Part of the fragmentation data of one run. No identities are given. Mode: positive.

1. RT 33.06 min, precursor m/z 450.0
- 357.1/999
- 450.3/574
- 432.1/489
- 421.9/278
- 367.9/260
- 339.3/222
- 239.1/174
- 404.1/142
- 426.5/126
- 265.1/112
- 276.8/108
- 380.9/108
- 292.3/104
- 431.1/91
- 423.0/80
- 135.2/76
- 381.9/59
- 409.8/57
- 433.4/54
- 310.1/52
- 229.1/52
- 393.4/44

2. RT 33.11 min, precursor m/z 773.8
- 715.8/999
- 756.6/942
- 729.6/881
- 609.7/580
- 637.6/467
- 753.0/464
- 382.0/431
- 587.9/368
- 611.1/298
- 383.5/246
- 654.3/225
- 661.3/209
- 645.4/173
- 722.1/168
- 506.6/167
- 605.9/163
- 343.2/155
- 551.3/143
- 669.2/143
- 746.2/125
- 499.8/109
- 657.2/99

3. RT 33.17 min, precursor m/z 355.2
- 337.1/999
- 227.1/636
- 241.1/508
- 209.1/503
- 245.1/465
- 319.2/439
- 213.0/404
- 273.1/293
- 173.1/277
- 199.1/260
- 201.2/186
- 145.0/172
- 177.3/154
- 159.1/150
- 259.0/149
- 133.2/134
- 281.3/133
- 189.2/130
- 309.1/121
- 291.4/113
- 187.1/112
- 255.2/106

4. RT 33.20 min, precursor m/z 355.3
- 319.2/999
- 337.1/709
- 227.0/408
- 213.1/381
- 241.1/277
- 209.2/251
- 244.9/198
- 159.0/164
- 199.1/164
- 157.1/161
- 145.1/157
- 261.0/133
- 259.2/127
- 185.2/118
- 147.1/116
- 173.1/112
- 181.1/111
- 171.0/102
- 201.0/96
- 215.3/95
- 295.2/92
- 221.1/84

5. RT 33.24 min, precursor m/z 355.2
- 337.2/999
- 319.2/729
- 227.1/341
- 245.0/312
- 209.1/241
- 175.0/234
- 199.1/228
- 213.0/223
- 291.0/214
- 255.1/196
- 241.2/161
- 159.1/156
- 261.1/155
- 239.2/140
- 193.0/125
- 161.0/122
- 211.0/118
- 309.1/113
- 187.2/110
- 237.1/104
- 144.9/104
- 223.0/102

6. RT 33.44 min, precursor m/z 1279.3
- 1248.0/999
- 1120.3/639
- 1245.0/337
- 1165.3/230
- 884.1/201
- 1108.8/176
- 1211.4/175
- 965.9/140
- 1219.3/135
- 1117.5/103
- 1279.0/85
- 821.1/85
- 1099.1/70
- 1261.6/55

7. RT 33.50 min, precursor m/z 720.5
- 720.4/999
- 466.2/209
- 702.0/162
- 467.5/126
- 677.8/72
- 443.4/61
- 663.3/59
- 577.4/49
- 652.7/43
- 590.2/40
- 677.1/37
- 588.0/36
- 444.3/32
- 523.4/32
- 620.2/25
- 687.7/25
- 719.0/21
- 564.4/18
- 405.3/18
- 616.0/17
- 584.4/17
- 676.1/17

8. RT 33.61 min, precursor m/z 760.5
- 760.5/999
- 360.1/169
- 506.2/147
- 687.5/107
- 731.9/103
- 701.7/93
- 743.1/86
- 478.0/78
- 499.9/76
- 662.3/74
- 674.6/72
- 642.0/72
- 728.1/70
- 347.7/68
- 729.3/49
- 589.0/46
- 717.4/42
- 593.1/41
- 702.8/41
- 742.2/29
- 691.6/25
- 718.4/21

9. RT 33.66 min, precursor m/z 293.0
- 275.0/999
- 123.0/321
- 248.9/284
- 250.9/234
- 168.8/184
- 246.9/164
- 152.9/145
- 257.0/135
- 231.2/89
- 125.1/87
- 233.1/82
- 134.9/71
- 151.1/62
- 220.9/56
- 229.0/55
- 162.8/51
- 201.1/50
- 219.0/49
- 147.1/47
- 189.3/43

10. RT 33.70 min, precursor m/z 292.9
- 275.0/999
- 123.0/461
- 250.9/326
- 124.9/300
- 247.1/270
- 168.9/263
- 249.1/237
- 152.9/228
- 189.2/223
- 231.0/203
- 135.1/144
- 257.1/124
- 150.9/108
- 229.0/105
- 218.9/95
- 206.9/73
- 264.9/69
- 201.1/63
- 213.1/59
- 200.1/56
- 204.9/55
- 233.2/54

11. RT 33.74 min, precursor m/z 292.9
- 275.0/999
- 123.1/372
- 249.1/298
- 168.9/249
- 231.0/208
- 153.1/186
- 251.0/154
- 246.9/151
- 256.9/132
- 135.1/127
- 189.1/126
- 229.1/107
- 219.1/83
- 124.9/79
- 248.3/77
- 265.1/59
- 152.4/56
- 201.0/55
- 213.0/54
- 151.0/42

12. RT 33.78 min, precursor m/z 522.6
- 477.0/999
- 494.7/793
- 401.6/790
- 286.6/773
- 234.6/764
- 435.8/740
- 454.1/659
- 504.3/640
- 458.8/637
- 287.5/627
- 424.0/476
- 208.8/462
- 492.6/400
- 434.2/393
- 445.7/387
- 463.4/379
- 491.3/340
- 447.3/306
- 378.3/296
- 450.8/273
- 211.0/272
- 198.1/255

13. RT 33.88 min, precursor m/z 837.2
- 537.1/999
- 301.0/625
- 792.8/172
- 820.6/141
- 610.2/134
- 506.8/130
- 723.0/126
- 579.9/118
- 776.3/115
- 809.3/110
- 795.0/109
- 581.2/101
- 686.5/98
- 537.8/93
- 667.0/92
- 514.8/89
- 557.6/85
- 773.2/77
- 790.2/76
- 668.2/69
- 627.1/60
- 284.0/51

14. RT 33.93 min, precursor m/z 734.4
- 734.3/999
- 674.1/260
- 478.2/122
- 725.4/120
- 716.3/119
- 677.0/100
- 691.3/96
- 666.5/89
- 665.8/81
- 687.3/81
- 550.1/78
- 597.7/77
- 650.4/67
- 592.4/59
- 545.3/59
- 444.5/59
- 659.4/54
- 335.8/53
- 648.3/46
- 615.8/45
- 481.6/42
- 465.8/41

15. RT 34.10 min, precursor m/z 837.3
- 537.3/999
- 819.0/440
- 300.9/307
- 837.1/214
- 768.8/190
- 476.3/140
- 632.8/118
- 806.7/113
- 785.7/83
- 495.8/79
- 817.9/79
- 772.8/70
- 791.6/65
- 779.9/61
- 601.2/60
- 765.7/58
- 802.4/55
- 555.1/55
- 792.5/55
- 521.2/54
- 492.8/51
- 768.2/51

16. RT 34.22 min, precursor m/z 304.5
- 304.3/999
- 287.1/217
- 230.7/180
- 262.1/117
- 97.8/107
- 91.0/102
- 179.3/102
- 195.0/79
- 122.4/77
- 205.1/76
- 280.7/74
- 245.8/65
- 290.3/63
- 289.3/59
- 182.9/55
- 244.1/46
- 259.1/43
- 280.1/37
- 167.9/36
- 276.8/33
- 249.2/30
- 201.2/23

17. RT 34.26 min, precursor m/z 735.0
- 506.3/999
- 478.1/988
- 731.7/666
- 692.3/561
- 717.5/554
- 697.9/536
- 542.3/462
- 691.0/434
- 660.3/400
- 465.9/385
- 687.9/333
- 476.8/279
- 400.9/268
- 680.7/259
- 551.2/248
- 666.8/243
- 437.8/233
- 675.3/229
- 685.0/214
- 492.2/209
- 647.9/197
- 684.2/152

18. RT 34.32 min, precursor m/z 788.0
- 719.7/999
- 769.6/943
- 573.8/775
- 697.9/451
- 745.8/436
- 478.8/389
- 770.4/386
- 771.2/338
- 702.0/289
- 737.4/259
- 700.0/258
- 518.2/206
- 660.3/199
- 464.9/194
- 533.5/192
- 543.3/174
- 248.7/168
- 519.0/164
- 730.5/149
- 785.7/146
- 736.5/144
- 718.3/139

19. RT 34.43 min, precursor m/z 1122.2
- 990.0/999
- 878.1/249
- 890.2/179
- 879.2/156
- 646.2/109
- 666.7/95
- 454.1/72
- 745.8/69
- 1092.7/54
- 880.3/54
- 545.8/54
- 1104.7/49
- 554.9/46
- 789.4/43

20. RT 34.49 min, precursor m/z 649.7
- 649.5/999
- 632.1/277
- 430.8/256
- 365.3/227
- 589.7/158
- 484.7/134
- 563.5/126
- 461.4/121
- 545.1/108
- 423.0/78
- 576.0/72
- 511.1/67
- 573.9/66
- 431.7/56
- 578.7/55
- 592.6/53
- 270.9/50
- 320.5/43
- 447.0/42
- 252.8/42
- 605.4/41
- 588.3/27

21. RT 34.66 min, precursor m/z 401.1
- 293.0/999
- 294.1/200
- 332.1/175
- 307.7/164
- 314.9/138
- 247.0/106
- 292.4/106
- 130.9/86
- 207.0/60
- 333.7/58

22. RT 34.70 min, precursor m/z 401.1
- 293.0/999
- 315.1/440
- 130.8/257
- 334.1/211
- 333.3/202
- 332.2/117
- 269.6/114
- 351.6/109
- 313.0/95
- 358.2/86
- 294.1/54
- 383.3/40

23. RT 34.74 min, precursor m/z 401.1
- 293.0/999
- 315.1/210
- 130.7/142
- 229.0/136
- 345.8/120
- 329.4/100
- 355.5/90
- 332.8/81
- 391.3/78
- 294.0/72
- 351.4/72
- 333.6/49
- 274.6/47
- 171.2/44
- 313.2/41

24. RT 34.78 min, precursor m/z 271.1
- 98.9/999
- 184.9/659
- 168.9/341
- 86.7/191
- 271.2/134
- 81.0/123
- 82.9/83
- 116.7/70
- 215.2/63
- 84.6/48
- 79.2/46
- 211.9/43

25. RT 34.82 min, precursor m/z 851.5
- 851.5/999
- 551.3/297
- 593.3/280
- 607.9/270
- 784.3/211
- 582.0/199
- 544.4/177
- 772.8/174
- 833.7/135
- 783.0/134
- 708.0/133
- 473.0/130
- 711.5/130
- 831.3/127
- 803.4/117
- 789.1/106
- 540.7/103
- 494.4/96
- 704.2/91
- 715.0/89
- 627.4/84
- 282.8/83

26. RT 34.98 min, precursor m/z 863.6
- 863.3/999
- 818.0/340
- 846.5/258
- 835.7/231
- 301.0/187
- 861.6/185
- 805.3/173
- 845.4/170
- 740.6/150
- 606.2/149
- 693.7/148
- 580.1/141
- 795.6/137
- 563.5/127
- 598.1/108
- 677.6/95
- 283.0/93
- 809.8/89
- 613.5/84
- 727.4/81
- 687.8/73
- 521.5/70

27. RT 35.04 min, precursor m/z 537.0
- 536.9/999
- 468.9/973
- 300.3/857
- 299.5/811
- 508.6/708
- 489.1/352
- 286.0/310
- 436.0/309
- 505.5/292
- 500.2/276
- 494.9/258
- 234.0/248
- 301.3/243
- 447.4/223
- 218.9/216
- 285.1/182
- 238.9/172
- 376.8/171
- 488.2/150
- 486.2/141
- 401.1/139
- 493.5/130

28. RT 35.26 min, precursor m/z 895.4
- 895.1/999
- 326.9/506
- 877.2/428
- 853.7/422
- 844.7/356
- 827.3/340
- 826.1/313
- 847.1/286
- 779.7/277
- 637.3/269
- 562.5/242
- 730.4/228
- 758.7/222
- 625.3/171
- 837.1/144
- 406.2/116
- 838.2/112
- 702.2/85
- 395.3/83
- 835.2/82
- 801.6/79
- 839.8/79

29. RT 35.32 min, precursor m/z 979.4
- 850.3/999
- 951.1/894
- 733.5/794
- 838.2/631
- 910.9/471
- 893.0/400
- 713.4/396
- 727.2/390
- 516.1/373
- 809.7/358
- 921.6/335
- 971.6/325
- 785.6/271
- 689.5/247
- 765.4/244
- 523.4/243
- 962.2/242
- 655.6/222
- 693.4/178
- 558.2/158
- 867.3/88
- 965.8/67

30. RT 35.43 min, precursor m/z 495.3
- 387.1/999
- 379.0/947
- 495.2/907
- 369.2/727
- 271.1/512
- 169.2/360
- 301.0/353
- 203.0/290
- 388.1/96
- 445.3/95
- 185.0/74
- 270.1/72
- 447.2/65
- 168.1/61
- 370.2/58
- 476.2/48
- 286.9/45
- 200.5/44
- 252.9/42

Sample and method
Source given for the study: lichen-associated bacterial communities
Acquired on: Ion trap LC/MS Thermo
Preparation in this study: Bacterial extracts analysed by LC-MS on a Thermo ion trap instrument in positive ionisation mode.
Study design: Extracts of bacteria associated with lichens were profiled by LC-MS in positive mode. The design has no explicit treatment groups; each run is a different isolate or community.
Method: positive mode, ion trap LC-MS
Project: lichen-associated bacterial communities extracts positive mode
